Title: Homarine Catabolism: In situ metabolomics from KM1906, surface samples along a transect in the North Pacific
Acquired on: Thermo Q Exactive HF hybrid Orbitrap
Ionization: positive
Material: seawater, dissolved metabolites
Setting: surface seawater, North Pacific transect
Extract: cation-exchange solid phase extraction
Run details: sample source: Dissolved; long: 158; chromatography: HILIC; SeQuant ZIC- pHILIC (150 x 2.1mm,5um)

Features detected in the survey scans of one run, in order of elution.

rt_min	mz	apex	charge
0.08	109.102	4.5e4	-
0.08	83.086	3.2e4	-
0.11	122.060	7.1e4	-
0.11	124.010	6.7e4	-
0.11	127.087	6.3e4	-
0.11	73.040	4.4e4	-
0.13	95.086	5.3e4	-
0.13	126.092	4.5e4	-
0.14	73.932	7.2e4	-
0.14	133.134	7.1e4	-
0.14	75.103	6.8e4	-
0.14	74.263	5.4e4	-
0.14	68.050	5.4e4	-
0.14	73.079	5.2e4	-
0.14	434.162	5.2e4	-
0.14	95.019	3.5e4	-
0.16	367.095	7.2e4	-
0.16	436.178	6.5e4	-
0.16	365.104	6.5e4	-
0.16	60.065	4.5e4	-
0.19	149.014	3.3e4	-
0.19	88.051	3.2e4	-
0.19	273.254	2.7e4	-
0.20	108.081	6.6e4	-
0.20	117.103	4.7e4	-
0.20	93.045	3.9e4	-
0.20	142.997	3.1e4	-
0.20	208.191	3.1e4	-
0.20	232.114	2.9e4	-
0.20	130.065	2.7e4	-
0.20	150.128	2.6e4	-
0.22	74.062	6.7e4	-
0.22	140.143	3.7e4	-
0.22	120.081	3.1e4	-
0.22	144.081	3.0e4	-
0.22	227.364	2.8e4	-
0.22	84.057	2.6e4	-
0.23	106.066	2.3e4	-
0.25	312.229	5.3e4	-
0.25	69.045	4.6e4	-
0.25	156.102	2.5e4	-
0.25	319.055	2.5e4	-
0.26	286.213	4.1e4	-
0.26	186.185	3.8e4	-
0.26	73.066	3.3e4	-
0.26	314.148	2.7e4	-
0.26	115.076	2.6e4	-
0.26	475.298	2.5e4	-
0.26	85.051	2.3e4	-
0.28	105.045	5.4e4	-
0.28	708.512	4.0e4	-
0.28	388.212	3.1e4	-
0.28	158.096	2.8e4	-
0.28	97.992	2.3e4	-
0.30	139.988	5.1e4	-
0.30	179.064	4.5e4	-
0.30	91.051	4.0e4	-
0.30	358.234	3.5e4	-
0.30	112.051	2.9e4	-
0.30	198.128	2.3e4	-
0.30	306.181	1.6e4	-
0.31	148.112	4.6e4	-
0.31	382.131	3.4e4	-
0.31	136.076	2.7e4	-
0.31	122.060	2.6e4	-
0.31	128.107	2.3e4	-
0.31	399.395	1.9e4	-
0.31	213.094	1.8e4	-
0.31	256.166	1.8e4	-
0.33	193.002	2.6e4	-
0.33	225.135	2.3e4	-
0.33	169.122	2.2e4	-
0.33	181.015	2.1e4	-
0.33	482.405	1.9e4	-
0.33	72.045	1.8e4	-
0.33	123.117	1.8e4	-
0.33	141.091	1.7e4	-
0.33	251.223	1.6e4	-
0.33	112.089	1.6e4	-
0.34	358.201	6.0e4	-
0.34	438.379	1.8e4	-
0.34	182.027	1.6e4	-
0.36	77.039	3.4e4	-
0.36	318.300	2.6e4	-
0.36	172.097	2.3e4	-
0.38	288.113	5.9e4	-
0.38	201.160	1.9e4	-
0.38	123.041	1.8e4	-
0.38	126.066	1.4e4	-
0.38	172.110	1.4e4	-
0.39	210.028	1.6e4	-
0.39	427.141	1.5e4	-
0.39	302.305	1.5e4	-
0.39	100.040	1.4e4	-
0.41	428.276	2.9e4	-
0.41	186.953	2.4e4	-
0.41	110.060	2.2e4	-
0.41	416.374	1.9e4	-
0.41	112.112	1.8e4	-
0.41	162.985	1.7e4	-
0.41	133.064	1.7e4	-
0.41	175.054	1.7e4	-
0.41	360.181	1.5e4	-
0.42	82.053	3.8e4	-
0.42	289.249	3.0e4	-
0.42	211.108	2.6e4	-
0.44	141.114	7.0e4	-
0.45	158.097	2.7e4	-
0.45	262.238	2.0e4	-
0.45	108.045	1.8e4	-
0.45	355.368	1.4e4	-
0.47	255.075	3.2e4	-
0.47	287.121	2.0e4	-
0.47	323.270	1.7e4	-
0.48	212.033	3.5e4	-
0.48	199.049	2.1e4	-
0.48	227.357	2.1e4	-
0.48	156.991	2.1e4	-
0.48	138.091	1.8e4	-
0.50	104.037	1.9e4	-
0.50	232.114	1.4e4	-
0.51	264.160	1.7e4	-
0.51	180.044	1.4e4	-
0.53	141.983	1.9e4	-
0.55	234.918	3.3e4	-
0.55	325.081	2.3e4	-
0.55	125.082	1.8e4	-
0.55	230.065	1.7e4	-
0.55	208.935	1.7e4	-
0.55	259.170	1.4e4	-
0.56	106.053	3.2e4	-
0.56	310.061	1.9e4	-
0.56	103.095	1.6e4	-
0.56	130.123	1.4e4	-
0.56	150.091	1.4e4	-
0.58	141.113	7.0e4	-
0.58	243.055	3.6e4	-
0.58	131.163	2.8e4	-
0.58	183.030	2.3e4	-
0.58	83.086	1.5e4	-
0.58	422.869	1.5e4	-
0.58	111.081	1.4e4	-
0.59	125.091	4.5e4	-
0.59	126.075	1.9e4	-
0.59	371.327	1.9e4	-
0.59	537.166	1.4e4	-
0.61	342.108	5.8e4	-
0.61	383.114	1.9e4	-
0.61	153.077	1.7e4	-
0.61	213.093	1.5e4	-
0.62	213.065	2.0e4	-
0.62	188.128	1.5e4	-
0.64	401.887	1.9e4	-
0.65	143.107	1.9e4	-
0.65	356.280	1.9e4	-
0.65	382.083	1.6e4	-
0.65	151.112	1.5e4	-
0.65	182.027	1.5e4	-
0.65	552.871	1.4e4	-
0.67	107.967	4.1e4	-
0.67	493.327	2.3e4	-
0.67	165.139	1.8e4	-
0.67	166.050	1.7e4	-
0.67	208.181	1.6e4	-
0.67	189.149	1.5e4	-
0.69	302.306	1.9e4	-
0.69	304.248	1.7e4	-
0.69	242.223	1.4e4	-
0.70	297.042	2.6e4	-
0.70	191.111	2.0e4	-
0.70	243.207	1.9e4	-
0.70	322.910	1.4e4	-
0.72	152.128	1.5e4	-
0.72	447.348	1.4e4	-
0.72	497.970	1.4e4	-
0.73	182.022	1.4e4	-
0.75	166.975	1.9e4	-
0.75	156.102	1.6e4	-
0.76	104.037	2.0e4	-
0.78	227.201	1.6e4	-
0.78	120.081	1.4e4	-
0.79	240.171	1.7e4	-
0.79	330.264	1.6e4	-
0.79	334.944	1.5e4	-
0.81	262.144	1.9e4	-
0.81	343.154	1.5e4	-
0.81	149.014	1.4e4	-
0.83	251.985	1.5e4	-
0.84	71.050	1.8e4	-
0.84	141.091	1.7e4	-
0.84	154.086	1.6e4	-
0.86	226.211	1.4e4	-
0.89	140.011	1.6e4	-
0.89	83.086	1.6e4	-
0.89	258.086	1.4e4	-
0.90	184.038	2.7e4	-
0.90	334.311	1.7e4	-
0.90	162.985	1.5e4	-
0.92	437.346	1.7e4	-
0.92	246.243	1.6e4	-
0.93	332.186	2.2e4	-
0.93	216.067	1.8e4	-
0.93	139.075	1.7e4	-
0.93	240.919	1.7e4	-
0.93	270.038	1.6e4	-
0.97	168.946	3.3e4	-
0.98	552.871	1.6e4	-
1.00	185.154	1.6e4	-
1.01	158.096	1.8e4	-
1.01	330.264	1.7e4	-
1.01	381.384	1.5e4	-
1.01	263.042	1.5e4	-
1.04	256.059	2.4e4	-
1.06	133.064	1.8e4	-
1.06	394.353	1.7e4	-
1.06	120.056	1.5e4	-
1.08	154.086	1.4e4	-
1.09	117.066	1.8e4	-
1.09	60.082	1.7e4	-
1.11	475.298	2.1e4	-
1.11	422.870	1.9e4	-
1.11	153.091	1.7e4	-
1.11	106.066	1.5e4	-
1.11	304.176	1.4e4	-
1.12	115.076	1.7e4	-
1.14	396.916	2.8e4	-
1.14	226.211	1.6e4	-
1.16	141.113	7.1e4	-
1.16	400.888	6.4e4	-
1.16	436.342	5.4e4	-
1.16	172.097	1.8e4	-
1.16	208.191	1.5e4	-
1.17	166.117	1.5e4	-
1.20	78.956	1.7e4	-
1.20	174.186	1.5e4	-
1.20	334.311	1.4e4	-
1.22	474.894	3.1e4	-
1.25	141.113	7.2e4	-
1.26	187.126	2.7e4	-
1.26	251.223	2.3e4	-
1.28	256.166	2.5e4	-
1.28	227.335	1.8e4	-
1.28	262.238	1.6e4	-
1.28	142.159	1.6e4	-
1.30	157.170	2.9e4	-
1.30	157.097	1.6e4	-
1.30	156.102	1.6e4	-
1.30	111.081	1.5e4	-
1.30	340.348	1.4e4	-
1.33	447.347	1.8e4	-
1.33	246.243	1.7e4	-
1.34	104.107	1.8e4	-
1.34	278.212	1.4e4	-
1.36	166.050	1.9e4	-
1.42	399.109	2.5e4	-
1.42	776.232	2.3e4	-
1.42	316.285	1.6e4	-
1.42	304.248	1.6e4	-
1.42	153.077	1.4e4	-
1.44	554.176	7.1e4	1
1.44	628.195	5.2e4	1
1.44	480.158	4.7e4	1
1.44	463.131	3.9e4	-
1.44	702.214	3.8e4	-
1.44	391.073	3.6e4	-
1.44	703.214	2.9e4	1
1.44	235.081	2.9e4	-
1.44	371.101	2.4e4	-
1.44	150.027	2.1e4	-
1.44	464.374	1.9e4	-
1.44	420.332	1.5e4	-
1.45	777.233	2.6e4	-
1.45	406.138	2.3e4	-
1.45	133.064	1.6e4	-
1.45	263.042	1.5e4	-
1.47	389.112	5.0e4	-
1.47	297.082	3.0e4	-
1.48	223.064	4.5e4	-
1.48	198.149	1.6e4	-
1.48	278.903	1.6e4	-
1.48	354.994	1.5e4	-
1.48	381.384	1.5e4	-
1.50	355.369	2.1e4	-
1.50	227.330	1.9e4	-
1.50	312.041	1.8e4	-
1.50	123.041	1.8e4	-
1.50	340.348	1.6e4	-
1.50	332.120	1.5e4	-
1.51	275.277	1.7e4	-
1.53	162.985	1.6e4	-
1.53	318.300	1.5e4	-
1.53	473.265	1.5e4	-
1.54	384.146	2.2e4	-
1.54	165.139	1.8e4	-
1.56	339.088	2.3e4	-
1.56	280.176	1.7e4	-
1.56	482.406	1.5e4	-
1.58	268.155	1.5e4	-
1.59	223.096	5.3e4	-
1.59	213.148	4.4e4	-
1.59	328.223	4.2e4	-
1.59	228.150	4.1e4	-
1.59	227.103	4.1e4	-
1.59	171.138	3.9e4	-
1.59	258.206	2.6e4	-
1.59	222.170	2.5e4	-
1.59	283.165	1.9e4	-
1.61	261.121	6.7e4	-
1.61	195.138	6.4e4	-
1.61	120.056	5.9e4	-
1.61	107.061	5.3e4	-
1.61	354.099	4.9e4	-
1.61	287.179	4.7e4	-
1.61	69.045	4.0e4	-
1.61	97.051	3.9e4	-
1.61	316.189	3.8e4	-
1.61	226.053	3.6e4	-
1.61	84.056	3.5e4	-
1.61	106.066	3.5e4	-
1.61	111.067	3.3e4	-
1.61	144.081	3.2e4	-
1.61	150.128	2.8e4	-
1.61	137.057	2.6e4	-
1.61	288.181	2.5e4	-
1.61	113.046	2.0e4	-
1.61	239.164	2.0e4	-
1.61	360.181	1.9e4	-
1.62	216.160	5.0e4	-
1.62	199.133	3.3e4	-
1.62	250.165	3.2e4	-
1.62	155.047	2.9e4	-
1.62	220.170	1.8e4	-
1.64	252.181	6.7e4	-
1.64	165.091	5.2e4	-
1.64	238.165	4.5e4	-
1.64	280.212	4.3e4	-
1.64	87.045	3.4e4	-
1.64	244.155	3.1e4	-
1.64	205.144	2.8e4	-
1.64	272.143	2.5e4	-
1.64	211.170	2.3e4	-
1.64	70.041	2.2e4	-
1.64	274.165	2.0e4	-
1.64	213.113	2.0e4	-
1.64	254.139	1.5e4	-
1.64	236.149	1.5e4	-
1.65	157.122	3.9e4	-
1.65	266.196	3.3e4	-
1.65	123.055	3.0e4	-
1.65	153.127	2.9e4	-
1.65	140.011	2.7e4	-
1.65	221.154	2.4e4	-
1.67	109.065	6.5e4	-
1.67	335.978	4.6e4	-
1.67	221.138	4.6e4	-
1.67	197.154	3.9e4	-
1.67	143.107	3.6e4	-
1.67	172.170	3.6e4	-
1.67	318.028	3.3e4	-
1.67	160.023	3.1e4	-
1.67	286.201	2.3e4	-
1.68	183.138	5.0e4	-
1.68	252.217	5.0e4	-
1.68	91.042	4.7e4	-
1.68	177.149	3.7e4	-
1.68	363.175	2.7e4	-
1.68	216.123	2.5e4	-
1.68	71.050	2.3e4	-
1.68	193.095	1.6e4	-
1.70	197.117	4.2e4	-
1.70	147.102	4.1e4	-
1.70	155.070	4.1e4	-
1.70	240.181	3.8e4	-
1.70	255.159	3.6e4	-
1.70	113.060	3.5e4	-
1.70	177.112	3.5e4	-
1.70	353.936	3.2e4	-
1.70	258.170	3.1e4	-
1.70	296.243	3.1e4	-
1.70	179.107	2.8e4	-
1.70	129.091	2.4e4	-
1.70	229.144	2.2e4	-
1.70	236.164	2.1e4	-
1.71	123.081	6.5e4	-
1.71	362.170	5.9e4	-
1.71	178.123	5.3e4	-
1.71	300.217	5.1e4	-
1.71	237.091	5.1e4	-
1.71	300.160	4.9e4	-
1.71	255.102	4.8e4	-
1.71	282.191	4.5e4	-
1.71	225.148	4.4e4	-
1.71	268.212	4.1e4	-
1.71	137.096	3.7e4	-
1.71	200.165	3.6e4	-
1.71	260.186	3.5e4	-
1.71	232.191	3.1e4	-
1.71	326.217	3.0e4	-
1.71	135.081	3.0e4	-
1.71	227.128	3.0e4	-
